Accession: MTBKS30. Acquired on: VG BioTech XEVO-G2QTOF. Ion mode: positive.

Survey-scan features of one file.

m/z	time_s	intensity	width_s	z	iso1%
158.001	4	1.5e2	1	-	-
128.970	4	1.1e2	2	-	-
117.938	5	2.0e2	2	-	-
156.969	5	1.1e2	3	-	-
147.933	5	1.4e2	2	-	-
154.968	6	1.1e2	3	-	-
275.888	6	1.2e2	1	-	-
186.981	6	1.1e2	3	-	-
169.978	7	1.7e2	1	-	-
153.127	7	1.2e2	2	-	-
117.934	7	2.5e2	4	-	-
163.939	7	2.4e2	6	-	-
182.961	7	1.6e2	2	-	-
136.950	7	1.4e2	2	-	-
145.932	8	1.3e2	6	-	-
107.949	8	1.4e2	3	-	-
159.963	8	2.0e2	5	-	-
171.992	9	2.5e2	2	-	-
143.957	9	2.4e2	2	-	-
158.000	9	1.0e2	4	-	-
186.985	9	1.7e2	4	-	-
154.993	9	1.4e2	2	-	-
96.959	9	1.8e2	4	-	-
142.123	10	1.8e2	3	-	-
161.967	10	1.2e2	3	-	-
128.969	10	1.0e2	3	-	-
143.961	10	2.4e2	5	-	-
184.987	10	1.6e2	4	-	-
96.963	10	1.1e2	4	-	-
118.939	12	2.5e2	4	-	-
117.938	12	1.7e2	3	-	-
171.989	12	1.2e2	3	-	-
110.021	12	1.0e2	4	-	-
145.955	12	1.5e2	3	-	-
97.969	12	1.4e2	4	-	-
147.927	12	1.4e2	3	-	-
158.003	13	1.5e2	7	-	-
163.944	13	1.8e2	2	-	-
107.952	13	1.2e2	5	-	-
154.968	14	1.1e2	5	-	-
143.958	14	2.7e2	2	-	-
117.930	15	1.5e2	2	-	-
156.966	15	2.3e2	2	-	-
171.993	15	2.1e2	3	-	-
145.930	15	1.8e2	2	-	-
117.937	15	2.0e2	1	-	-
140.996	16	1.3e2	3	-	-
154.991	16	1.2e2	2	-	-
145.926	17	1.6e2	2	-	-
96.963	17	1.6e2	2	-	-
142.120	17	1.5e2	2	-	-
117.934	17	1.8e2	3	-	-
161.969	18	1.5e2	2	-	-
142.125	18	1.0e2	5	-	-
171.992	19	1.4e2	4	-	-
184.982	19	2.5e2	9	-	-
128.955	21	2.3e2	4	-	-
147.931	21	2.2e2	3	-	-
159.960	21	1.8e2	6	-	-
200.129	22	1.9e2	2	-	-
96.961	22	1.7e2	5	-	-
158.001	22	1.2e2	4	-	-
117.931	22	1.6e2	7	-	-
182.960	23	1.1e2	10	-	-
112.954	23	1.0e2	2	-	-
145.932	23	1.5e2	5	-	-
142.962	23	2.2e2	10	-	-
107.949	23	1.3e2	8	-	-
187.955	23	1.2e2	5	-	-
163.938	24	2.6e2	3	-	-
136.951	24	1.2e2	2	-	-
118.943	24	3.0e2	4	-	-
158.005	24	1.1e2	3	-	-
143.960	25	2.5e2	3	-	-
145.926	25	1.8e2	2	-	-
118.942	25	2.9e2	3	-	-
110.018	25	2.0e2	2	-	-
186.981	25	1.1e2	9	-	-
117.936	26	2.1e2	4	-	-
154.961	26	1.1e2	2	-	-
147.934	26	1.5e2	3	-	-
159.964	27	3.4e2	2	-	-
186.976	27	1.1e2	1	-	-
200.125	27	2.0e2	1	-	-
107.949	28	1.6e2	3	-	-
223.061	28	1.2e2	4	-	-
145.953	28	1.1e2	6	-	-
142.959	30	2.2e2	3	-	-
156.966	30	1.7e2	6	-	-
161.971	31	1.6e2	2	-	-
171.992	31	1.5e2	2	-	-
184.960	31	1.4e2	5	-	-
143.957	32	2.5e2	4	-	-
139.959	32	2.2e2	7	-	-
107.952	32	2.1e2	4	-	-
117.934	32	1.5e2	5	-	-
154.993	32	1.4e2	2	-	-
163.946	32	1.3e2	2	-	-
128.970	32	1.3e2	8	-	-
118.938	32	1.2e2	4	-	-
153.128	32	1.2e2	5	-	-
145.959	32	1.0e2	3	-	-
184.985	33	2.3e2	6	-	-
171.996	34	1.8e2	2	-	-
258.891	34	1.5e2	2	-	-
143.962	34	2.7e2	2	-	-
154.968	34	1.5e2	2	-	-
163.939	34	2.6e2	4	-	-
96.958	34	2.2e2	2	-	-
143.954	34	1.5e2	2	-	-
107.950	35	1.6e2	8	-	-
169.978	35	1.1e2	10	-	-
143.958	36	2.5e2	7	-	-
182.965	36	1.5e2	1	-	-
159.963	36	3.1e2	5	-	-
97.968	36	1.7e2	6	-	-
89.938	37	1.4e2	4	-	-
147.930	37	1.2e2	3	-	-
159.966	39	2.9e2	3	-	-
145.928	39	2.3e2	5	-	-
171.993	39	1.5e2	4	-	-
186.980	39	1.0e2	6	-	-
131.967	40	1.4e2	5	-	-
97.970	40	1.4e2	2	-	-
142.964	40	1.7e2	1	-	-
117.934	41	2.0e2	1	-	-
154.965	41	1.6e2	2	-	-
100.024	44	3.1e2	5	-	-
158.011	44	3.0e2	6	-	-
83.038	44	1.9e2	3	-	-
339.969	44	1.7e2	4	-	-
74.032	46	3.0e2	5	-	-
176.087	53	2.8e2	7	-	-
109.027	53	2.8e2	6	-	-
323.976	54	2.0e2	4	-	-
414.053	56	2.4e2	6	-	-
486.036	56	2.3e2	6	-	-
95.050	56	1.8e2	3	-	-
256.083	57	3.5e2	5	-	-
99.045	57	3.0e2	5	-	-
204.086	57	3.0e2	7	-	-
326.114	57	2.8e2	3	-	-
136.062	57	2.6e2	3	-	-
476.158	57	2.6e2	5	-	-
203.055	57	2.1e2	9	-	-
70.066	57	2.1e2	7	-	-
133.051	57	2.0e2	7	-	-
101.022	57	1.9e2	9	-	-
198.146	58	3.3e2	6	-	-
664.120	58	2.5e2	5	-	-
324.019	58	2.2e2	8	-	-
89.025	58	2.2e2	3	-	-
531.067	58	2.0e2	6	-	-
113.023	58	1.9e2	10	-	-
187.001	58	1.8e2	8	-	-
157.024	59	3.4e2	6	-	-
162.021	59	3.1e2	4	-	-
72.081	60	2.8e2	3	-	-
219.968	60	2.7e2	5	-	-
605.014	60	1.9e2	4	-	-
517.006	61	1.8e2	9	-	-
286.924	61	1.2e2	5	-	-
233.976	61	1.2e2	7	-	-
463.063	61	2.8e2	11	-	-
184.133	61	1.9e2	6	-	-
216.965	63	3.2e2	6	-	-
275.984	63	2.5e2	4	-	-
230.950	63	1.0e2	6	-	-
405.013	64	2.8e2	4	-	-
144.982	64	2.1e2	4	-	-
231.968	64	1.9e2	6	-	-
334.968	64	1.4e2	4	-	-
131.035	64	2.8e2	4	-	-
216.969	64	2.2e2	6	-	-
265.015	64	1.9e2	4	-	-
203.958	64	1.9e2	4	-	-
333.962	64	1.6e2	4	-	-
223.063	64	2.0e2	5	-	-
254.966	64	2.0e2	6	-	-
160.063	64	1.9e2	4	-	-
173.100	65	1.2e2	10	-	-
172.062	65	1.4e2	6	-	-
286.915	65	3.3e2	4	-	-
89.021	65	2.7e2	1	-	-
251.067	65	1.7e2	2	-	-
177.957	65	1.6e2	4	-	-
175.024	66	3.3e2	2	-	-
123.010	66	1.3e2	1	-	-
139.006	66	1.0e2	3	-	-
229.975	66	2.6e2	3	-	-
171.027	66	1.6e2	10	-	-
334.960	66	1.4e2	3	-	-
247.957	66	1.3e2	3	-	-
160.055	66	1.2e2	4	-	-
315.922	66	1.1e2	1	-	-
284.132	66	1.1e2	3	-	-
150.075	66	1.8e2	2	-	-
159.945	66	1.5e2	5	-	-
113.964	67	2.7e2	9	-	-
98.986	67	2.7e2	3	-	-
